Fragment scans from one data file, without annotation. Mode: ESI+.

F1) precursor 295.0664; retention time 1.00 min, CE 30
| m/z | rel. int. |
|---|---|
| 86.0965 | 3 |
| 126.8954 | 7 |
| 132.1020 | 1 |
| 133.0318 | 1 |
| 159.0277 | 100 |
| 160.0312 | 3 |

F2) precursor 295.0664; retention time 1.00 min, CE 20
| m/z | rel. int. |
|---|---|
| 126.8954 | 5 |
| 132.1019 | 2 |
| 159.0278 | 100 |
| 160.0312 | 3 |
| 276.0900 | 1 |
| 277.2163 | 1 |

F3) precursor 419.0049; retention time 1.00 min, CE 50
| m/z | rel. int. |
|---|---|
| 57.0694 | 3 |
| 62.9813 | 2 |
| 71.0851 | 3 |
| 71.9816 | 14 |
| 85.1006 | 1 |
| 86.0960 | 10 |
| 87.9765 | 100 |
| 136.9693 | 4 |
| 141.9984 | 4 |
| 149.0229 | 8 |
| 157.9932 | 1 |
| 169.9933 | 4 |
| 174.0701 | 6 |
| 176.0654 | 2 |
| 179.9752 | 2 |
| 181.9909 | 13 |
| 182.9750 | 2 |
| 185.9881 | 4 |
| 191.9753 | 2 |
| 192.0808 | 2 |
| 207.9700 | 1 |
| 209.9859 | 6 |
| 212.9990 | 3 |
| 216.9704 | 2 |
| 232.9653 | 1 |
| 234.9811 | 31 |
| 243.1644 | 2 |
| 268.9566 | 8 |
| 286.9672 | 5 |
| 293.9522 | 3 |
| 295.9676 | 2 |
| 311.9626 | 4 |

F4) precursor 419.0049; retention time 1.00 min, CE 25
| m/z | rel. int. |
|---|---|
| 57.0697 | 2 |
| 71.0854 | 3 |
| 85.1010 | 2 |
| 86.0963 | 5 |
| 87.9768 | 20 |
| 132.1017 | 2 |
| 149.0231 | 4 |
| 176.0657 | 2 |
| 185.0044 | 6 |
| 185.9885 | 10 |
| 206.9864 | 3 |
| 207.9704 | 5 |
| 212.9994 | 8 |
| 228.9943 | 14 |
| 232.9656 | 4 |
| 233.9734 | 1 |
| 234.9813 | 100 |
| 235.9856 | 3 |
| 250.9553 | 2 |
| 250.9762 | 3 |
| 252.9919 | 2 |
| 287.9294 | 2 |
| 289.9270 | 1 |
| 293.9522 | 4 |
| 305.1648 | 6 |
| 311.9627 | 5 |
| 375.9690 | 8 |
| 393.9796 | 3 |

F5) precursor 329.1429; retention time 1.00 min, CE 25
| m/z | rel. int. |
|---|---|
| 72.0803 | 8 |
| 80.9474 | 2 |
| 86.0960 | 3 |
| 90.0908 | 1 |
| 98.9837 | 2 |
| 132.1015 | 1 |
| 176.0296 | 1 |
| 176.0655 | 100 |
| 177.0689 | 3 |
| 208.0273 | 2 |
| 216.0585 | 3 |
| 226.0448 | 8 |
| 227.0483 | 1 |
| 243.9798 | 2 |
| 283.2635 | 3 |
| 329.1424 | 5 |

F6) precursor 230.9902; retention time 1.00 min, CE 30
| m/z | rel. int. |
|---|---|
| 56.9649 | 54 |
| 58.0653 | 15 |
| 60.0809 | 31 |
| 70.0652 | 100 |
| 71.0686 | 22 |
| 72.0809 | 11 |
| 75.0263 | 10 |
| 81.0336 | 13 |
| 84.0445 | 22 |
| 84.0809 | 28 |
| 84.9598 | 15 |
| 85.0284 | 13 |
| 86.0965 | 10 |
| 98.0601 | 10 |
| 98.0964 | 11 |
| 114.0549 | 15 |
| 116.0706 | 45 |
| 124.0757 | 11 |
| 125.0790 | 9 |
| 127.0325 | 15 |
| 128.0706 | 16 |
| 130.0498 | 12 |
| 138.0550 | 14 |
| 140.1070 | 9 |
| 142.0862 | 54 |
| 143.0016 | 24 |
| 143.0896 | 74 |
| 156.0654 | 20 |
| 161.0121 | 44 |
| 162.9914 | 16 |
| 168.0653 | 11 |
| 184.1082 | 29 |
| 185.0963 | 60 |
| 186.1126 | 9 |
| 186.9913 | 13 |
| 205.0018 | 10 |

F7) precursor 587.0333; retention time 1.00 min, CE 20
| m/z | rel. int. |
|---|---|
| 132.1005 | 1 |
| 176.0648 | 7 |
| 185.0036 | 6 |
| 204.0618 | 3 |
| 211.9909 | 2 |
| 212.9987 | 19 |
| 226.0441 | 9 |
| 228.9936 | 10 |
| 232.9649 | 1 |
| 233.9727 | 8 |
| 234.9806 | 67 |
| 250.9756 | 6 |
| 277.9865 | 68 |
| 278.9891 | 2 |
| 326.9239 | 1 |
| 375.0142 | 6 |
| 375.9981 | 46 |
| 377.0016 | 1 |
| 398.0126 | 2 |
| 400.9934 | 6 |
| 401.9995 | 2 |
| 402.1054 | 3 |
| 403.0092 | 100 |
| 404.0122 | 7 |
| 417.9664 | 1 |
| 418.9738 | 33 |
| 419.0041 | 82 |
| 419.9767 | 1 |
| 420.0069 | 3 |
| 423.9727 | 1 |
| 424.9909 | 2 |
| 436.9843 | 3 |
| 444.9568 | 1 |
| 446.9729 | 11 |
| 543.0215 | 1 |

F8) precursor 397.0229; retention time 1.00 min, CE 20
| m/z | rel. int. |
|---|---|
| 87.9768 | 46 |
| 132.1017 | 3 |
| 176.0656 | 4 |
| 185.0044 | 2 |
| 185.9884 | 25 |
| 207.9703 | 1 |
| 212.9993 | 100 |
| 214.0034 | 3 |
| 228.9942 | 100 |
| 229.9984 | 3 |
| 234.9814 | 1 |

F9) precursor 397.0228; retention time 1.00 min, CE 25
| m/z | rel. int. |
|---|---|
| 86.0962 | 1 |
| 87.9768 | 100 |
| 132.1017 | 2 |
| 176.0655 | 3 |
| 185.0044 | 2 |
| 185.9884 | 37 |
| 207.9702 | 1 |
| 212.9993 | 98 |
| 214.0036 | 3 |
| 228.9942 | 61 |
| 229.9983 | 2 |
| 234.9813 | 2 |
| 353.9871 | 1 |

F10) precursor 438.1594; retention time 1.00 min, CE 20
| m/z | rel. int. |
|---|---|
| 86.0966 | 10 |
| 132.1020 | 18 |
| 136.0757 | 1 |
| 143.0316 | 10 |
| 146.0813 | 1 |
| 148.0606 | 4 |
| 159.0278 | 14 |
| 176.0657 | 3 |
| 182.0788 | 43 |
| 183.0822 | 2 |
| 226.0451 | 9 |
| 234.9815 | 24 |
| 248.0270 | 10 |
| 259.9980 | 8 |
| 275.9929 | 4 |
| 277.1030 | 6 |
| 302.1209 | 100 |
| 303.1244 | 8 |
| 307.1621 | 3 |
| 319.1135 | 2 |
| 324.0976 | 3 |
| 325.1580 | 3 |
| 332.0063 | 2 |
| 333.0139 | 2 |
| 355.1132 | 2 |
| 394.9914 | 2 |
| 403.1340 | 1 |
| 421.0456 | 9 |
| 421.1448 | 1 |

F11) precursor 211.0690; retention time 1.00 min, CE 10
| m/z | rel. int. |
|---|---|
| 62.9820 | 1 |
| 86.0965 | 1 |
| 114.0662 | 1 |
| 134.0965 | 1 |
| 164.1070 | 1 |
| 169.0357 | 4 |
| 169.0582 | 1 |
| 175.1484 | 1 |
| 193.0860 | 2 |
| 193.0970 | 1 |
| 193.1225 | 1 |
| 193.1588 | 1 |
| 194.0425 | 7 |
| 194.0814 | 1 |
| 206.0699 | 1 |
| 211.0690 | 100 |

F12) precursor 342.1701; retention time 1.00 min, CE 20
| m/z | rel. int. |
|---|---|
| 86.0957 | 1 |
| 132.1014 | 3 |
| 176.0653 | 2 |
| 206.0696 | 1 |
| 224.0800 | 1 |
| 226.0448 | 8 |
| 299.1037 | 2 |
| 301.1433 | 16 |
| 319.1539 | 100 |
| 320.1573 | 7 |
| 323.1254 | 4 |
| 324.1284 | 2 |
| 337.1644 | 8 |

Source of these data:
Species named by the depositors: Homo sapiens
Study: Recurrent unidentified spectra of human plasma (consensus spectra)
